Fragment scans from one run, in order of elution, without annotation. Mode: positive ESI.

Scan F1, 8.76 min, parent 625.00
MAIN PEAKS, over 15%: 511.2516	187.1122	351.1784	540.2899	509.2370	512.2555	423.1993	315.1961	357.1670	562.3035

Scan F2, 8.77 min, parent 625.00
MAIN PEAKS, over 15%: 511.2522	187.1124	351.1786	357.1676	562.3034	512.2554	315.1961	509.2364	423.2000
OTHER PEAKS, up to 15%: 562.8050

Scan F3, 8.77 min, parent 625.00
MAIN PEAKS, over 15%: 511.2516	187.1120	357.1674	562.3029	315.1960	512.2552	509.2365	351.1783	423.1994	562.8046

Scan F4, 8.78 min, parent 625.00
MAIN PEAKS, over 15%: 511.2525	187.1125	357.1677	509.2368	562.3046	315.1964	512.2562	423.2000	562.8059	351.1793

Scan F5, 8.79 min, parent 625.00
MAIN PEAKS, over 15%: 511.2516	509.2364	187.1122	357.1676	584.3168	343.1317	562.3040	423.1996	512.2557	337.1149

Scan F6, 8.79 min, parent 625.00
MAIN PEAKS, over 15%: 511.2516	509.2360	584.3157	343.1318	337.1146	357.1672	584.8174	187.1123	279.0934	201.0469

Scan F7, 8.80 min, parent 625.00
MAIN PEAKS, over 15%: 511.2513	509.2366	343.1322	584.3163	337.1150	584.8183	201.0470	279.0944	357.1668	423.2009

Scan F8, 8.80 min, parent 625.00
MAIN PEAKS, over 15%: 511.2518	509.2363	343.1322	337.1153	584.3159	606.3291	357.1675	279.0941	201.0473	512.2561

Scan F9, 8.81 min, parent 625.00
MAIN PEAKS, over 15%: 511.2518	509.2364	343.1319	606.3290	357.1677	337.1156	512.2553	606.8323	351.1790	279.0946

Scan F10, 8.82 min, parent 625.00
MAIN PEAKS, over 15%: 511.2515	509.2360	512.2546	357.1674	606.3289	343.1320	351.1790	328.3000	337.1143
OTHER PEAKS, up to 15%: 327.1568

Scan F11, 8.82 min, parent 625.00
MAIN PEAKS, over 15%: 511.2519	509.2367	512.2557	327.1571	357.1678	328.3003
OTHER PEAKS, up to 15%: 351.1789	343.1315	606.3297	279.0935

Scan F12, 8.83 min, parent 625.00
MAIN PEAKS, over 15%: 511.2515	327.1570	512.2552	509.2360
OTHER PEAKS, up to 15%: 328.3010	357.1676	143.0859	351.1785	128.0623	213.1281

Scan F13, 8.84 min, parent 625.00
MAIN PEAKS, over 15%: 511.2519	327.1571	512.2555
OTHER PEAKS, up to 15%: 509.2365	143.0858	128.0626	213.1281	328.3014	351.1797	195.1168

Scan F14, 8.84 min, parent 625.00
MAIN PEAKS, over 15%: 511.2519	327.1570	512.2557
OTHER PEAKS, up to 15%: 143.0860	128.0622	509.2363	213.1284	386.2312	328.1609	195.1169

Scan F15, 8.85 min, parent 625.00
MAIN PEAKS, over 15%: 511.2516	327.1572	512.2553	386.2304
OTHER PEAKS, up to 15%: 128.0623	143.0857	312.3266	213.1277	509.2364	279.0938

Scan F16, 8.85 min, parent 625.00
MAIN PEAKS, over 15%: 511.2518	327.1569	386.2304	512.2554	312.3266
OTHER PEAKS, up to 15%: 143.0856	509.2362	128.0624	201.0469	279.0938

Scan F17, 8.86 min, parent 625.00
MAIN PEAKS, over 15%: 511.2522	327.1573	386.2313	512.2559
OTHER PEAKS, up to 15%: 312.3270	509.2371	201.0475	279.0944	437.2157	128.0625

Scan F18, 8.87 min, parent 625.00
MAIN PEAKS, over 15%: 511.2518	327.1571	512.2557	386.2306
OTHER PEAKS, up to 15%: 437.2151	509.2366	128.0623	279.0942	312.3266	201.0473

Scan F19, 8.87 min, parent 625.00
MAIN PEAKS, over 15%: 511.2523	327.1577	512.2559	437.2155
OTHER PEAKS, up to 15%: 509.2371	128.0624	386.2312	328.1607	279.0942	201.0471

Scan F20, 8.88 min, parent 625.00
MAIN PEAKS, over 15%: 511.2519	327.1572	437.2149	512.2556
OTHER PEAKS, up to 15%: 128.0626	328.1606	509.2368	143.0861	438.2191	408.2363

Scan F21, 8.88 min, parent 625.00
MAIN PEAKS, over 15%: 511.2520	327.1573	437.2149	512.2552	128.0623	283.2639
OTHER PEAKS, up to 15%: 328.1610	438.2189	143.0856	509.2368

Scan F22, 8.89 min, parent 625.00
MAIN PEAKS, over 15%: 327.1573	511.2521	437.2148	283.2638	512.2554	128.0623	328.1607
OTHER PEAKS, up to 15%: 438.2184	143.0859	402.3583

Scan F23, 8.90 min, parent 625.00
MAIN PEAKS, over 15%: 327.1574	511.2524	437.2149	283.2637	512.2558	128.0623	328.1609
OTHER PEAKS, up to 15%: 438.2185	199.1120	367.1530

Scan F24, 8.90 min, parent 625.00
MAIN PEAKS, over 15%: 511.2519	327.1570	437.2145	283.2638	367.1533	270.3165	512.2547	128.0622	328.1611	199.1124

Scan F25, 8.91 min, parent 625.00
MAIN PEAKS, over 15%: 511.2519	327.1571	270.3161	437.2136	367.1529	512.2557	283.2635	361.1361
OTHER PEAKS, up to 15%: 128.0624	199.1122

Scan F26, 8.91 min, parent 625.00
MAIN PEAKS, over 15%: 511.2518	270.3163	367.1530	327.1573	437.2129	512.2554	361.1364
OTHER PEAKS, up to 15%: 271.3195	283.2642	201.0470

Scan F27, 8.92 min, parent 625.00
MAIN PEAKS, over 15%: 511.2519	270.3161	367.1530	437.2127	361.1363	512.2557	327.1573	271.3196
OTHER PEAKS, up to 15%: 201.0473	439.2299

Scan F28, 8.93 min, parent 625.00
MAIN PEAKS, over 15%: 511.2522	270.3166	367.1533	519.2726	361.1365	512.2554	437.2137	497.2915
OTHER PEAKS, up to 15%: 271.3193	279.0944

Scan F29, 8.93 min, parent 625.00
MAIN PEAKS, over 15%: 511.2522	270.3164	519.2726	367.1529	497.2904	361.1364	512.2562	437.2147	520.2762
OTHER PEAKS, up to 15%: 279.0944

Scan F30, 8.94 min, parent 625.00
MAIN PEAKS, over 15%: 511.2521	519.2727	497.2914	270.3166	367.1536	520.2761	437.2151	512.2565	361.1370	597.2899

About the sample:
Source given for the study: cover crops
Preparation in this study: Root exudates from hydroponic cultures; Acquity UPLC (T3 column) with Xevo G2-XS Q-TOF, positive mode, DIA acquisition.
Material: root exudate
Setting: hydroponic
Method: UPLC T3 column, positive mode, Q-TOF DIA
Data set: CoverCrop RootExudates LCMS/MS DIA
Keywords: cover crops, root exudates
Repository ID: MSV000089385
